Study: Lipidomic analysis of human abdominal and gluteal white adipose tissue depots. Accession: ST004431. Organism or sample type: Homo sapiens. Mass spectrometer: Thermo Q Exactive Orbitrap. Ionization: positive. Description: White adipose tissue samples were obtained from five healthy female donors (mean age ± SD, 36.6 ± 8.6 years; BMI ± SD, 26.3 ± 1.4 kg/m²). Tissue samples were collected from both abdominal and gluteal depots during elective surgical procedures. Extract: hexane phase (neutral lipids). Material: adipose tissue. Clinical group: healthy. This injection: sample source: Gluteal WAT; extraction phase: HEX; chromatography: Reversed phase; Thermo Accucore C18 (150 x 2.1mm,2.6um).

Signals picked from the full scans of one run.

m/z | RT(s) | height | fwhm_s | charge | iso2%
335.1260 | 611 | 4.9e5 | 290 | - | -
385.1548 | 611 | 7.0e4 | 77 | - | -
509.5057 | 614 | 5.5e5 | 13 | 1 | -
531.4873 | 614 | 2.8e5 | 11 | - | -
520.4431 | 614 | 7.5e4 | 13 | - | -
342.3738 | 614 | 7.5e4 | 141 | - | -
546.4021 | 614 | 7.0e4 | 128 | - | -
337.2358 | 614 | 6.6e4 | 43 | - | -
491.3759 | 614 | 6.6e4 | 13 | - | -
521.3194 | 616 | 6.2e5 | 13 | - | -
554.4276 | 616 | 1.7e5 | 30 | - | -
551.4253 | 616 | 9.7e4 | 11 | - | -
546.8328 | 616 | 7.2e4 | 43 | - | -
272.2226 | 616 | 6.2e4 | 24 | - | -
622.5057 | 619 | 1.1e5 | 11 | - | -
737.6138 | 619 | 7.8e4 | 16 | - | -
369.3523 | 622 | 1.6e6 | 13 | 1 | -
518.4580 | 622 | 9.4e5 | 19 | 1 | -
357.1477 | 622 | 9.3e5 | 19 | 1 | -
473.4000 | 622 | 9.2e5 | 16 | 1 | -
371.1634 | 622 | 7.4e5 | 21 | 1 | -
531.4421 | 622 | 6.2e5 | 21 | 1 | -
343.1320 | 622 | 3.5e5 | 29 | - | -
686.5572 | 622 | 1.4e5 | 13 | - | -
608.5267 | 622 | 1.3e5 | 16 | - | -
497.4578 | 622 | 1.2e5 | 32 | - | -
442.1259 | 622 | 1.1e5 | 467 | - | -
493.1233 | 622 | 1.1e5 | 298 | - | -
544.4235 | 622 | 1.1e5 | 186 | - | -
634.8777 | 622 | 1.1e5 | 160 | - | -
477.0978 | 622 | 1.0e5 | 11 | - | -
415.1067 | 622 | 1.0e5 | 109 | - | -
624.8487 | 622 | 9.6e4 | 173 | - | -
514.4846 | 622 | 9.6e4 | 30 | - | -
294.2411 | 622 | 9.4e4 | 21 | - | -
507.1392 | 622 | 8.5e4 | 168 | - | -
659.2885 | 622 | 8.1e4 | 13 | - | -
476.3591 | 622 | 7.3e4 | 27 | - | -
837.7747 | 622 | 6.3e4 | 13 | - | -
780.6362 | 624 | 4.3e5 | 24 | 1 | 20
672.5439 | 624 | 3.7e5 | 16 | - | -
580.4951 | 624 | 2.9e5 | 16 | - | -
385.1789 | 624 | 2.9e5 | 29 | - | -
517.4616 | 624 | 2.1e5 | 11 | - | -
585.4507 | 624 | 1.9e5 | 13 | - | -
642.5321 | 624 | 1.9e5 | 30 | - | -
546.4886 | 624 | 1.5e5 | 11 | - | -
266.1733 | 624 | 1.3e5 | 16 | - | -
511.3563 | 624 | 1.1e5 | 13 | - | -
668.5475 | 624 | 1.0e5 | 176 | - | -
259.1331 | 624 | 9.9e4 | 171 | - | -
365.2783 | 624 | 9.8e4 | 11 | - | -
950.8046 | 624 | 9.1e4 | 11 | - | -
429.1231 | 624 | 8.3e4 | 16 | - | -
955.7594 | 624 | 8.2e4 | 11 | - | -
257.1000 | 624 | 8.1e4 | 75 | - | -
370.1292 | 624 | 8.1e4 | 139 | - | -
722.5948 | 624 | 7.7e4 | 64 | - | -
272.9450 | 624 | 7.4e4 | 194 | - | -
766.6204 | 624 | 7.2e4 | 54 | - | -
301.9009 | 624 | 7.1e4 | 93 | - | -
632.5275 | 627 | 3.9e5 | 13 | - | -
576.4985 | 627 | 2.5e5 | 13 | - | -
662.5022 | 627 | 2.5e5 | 13 | - | -
528.4997 | 627 | 1.4e5 | 32 | - | -
511.4737 | 627 | 1.3e5 | 48 | - | -
656.5832 | 627 | 8.1e4 | 51 | - | -
641.8391 | 627 | 8.1e4 | 62 | - | -
774.2533 | 630 | 1.4e6 | 19 | 1 | 56
554.5156 | 630 | 2.4e5 | 11 | - | -
533.4552 | 630 | 2.3e5 | 19 | - | -
618.3498 | 630 | 1.1e5 | 341 | - | -
561.4501 | 632 | 9.6e5 | 13 | 1 | -
577.4445 | 632 | 8.0e5 | 8 | 1 | -
556.4942 | 632 | 7.6e5 | 11 | 1 | -
447.3840 | 632 | 1.8e5 | 113 | - | -
601.5240 | 632 | 1.5e5 | 112 | - | -
354.8952 | 632 | 1.1e5 | 101 | - | -
722.5303 | 635 | 1.4e6 | 19 | - | -
583.5142 | 635 | 5.3e5 | 27 | - | -
780.5339 | 635 | 4.7e5 | 16 | 1 | -
563.4671 | 635 | 4.2e5 | 11 | - | -
551.3098 | 635 | 2.3e5 | 16 | - | -
670.4112 | 635 | 2.3e5 | 16 | - | -
754.6200 | 635 | 2.0e5 | 29 | - | -
711.5974 | 635 | 1.1e5 | 147 | - | -
736.5428 | 638 | 1.8e6 | 16 | 1 | 15
753.4240 | 638 | 1.6e6 | 13 | 1 | -
752.5379 | 638 | 1.3e6 | 19 | 1 | 20
731.4914 | 638 | 9.8e5 | 13 | 1 | -
721.5076 | 638 | 7.7e5 | 16 | 1 | -
745.4920 | 638 | 7.4e5 | 16 | 1 | -
706.4943 | 638 | 7.3e5 | 13 | 1 | -
821.4096 | 638 | 6.4e5 | 13 | - | -
770.4155 | 638 | 5.3e5 | 11 | - | -
743.3930 | 638 | 4.0e5 | 11 | - | -
648.4286 | 638 | 3.3e5 | 11 | - | -
792.6054 | 638 | 3.0e5 | 13 | - | -
697.5045 | 638 | 2.6e5 | 13 | - | -
365.1062 | 638 | 2.1e5 | 516 | - | -
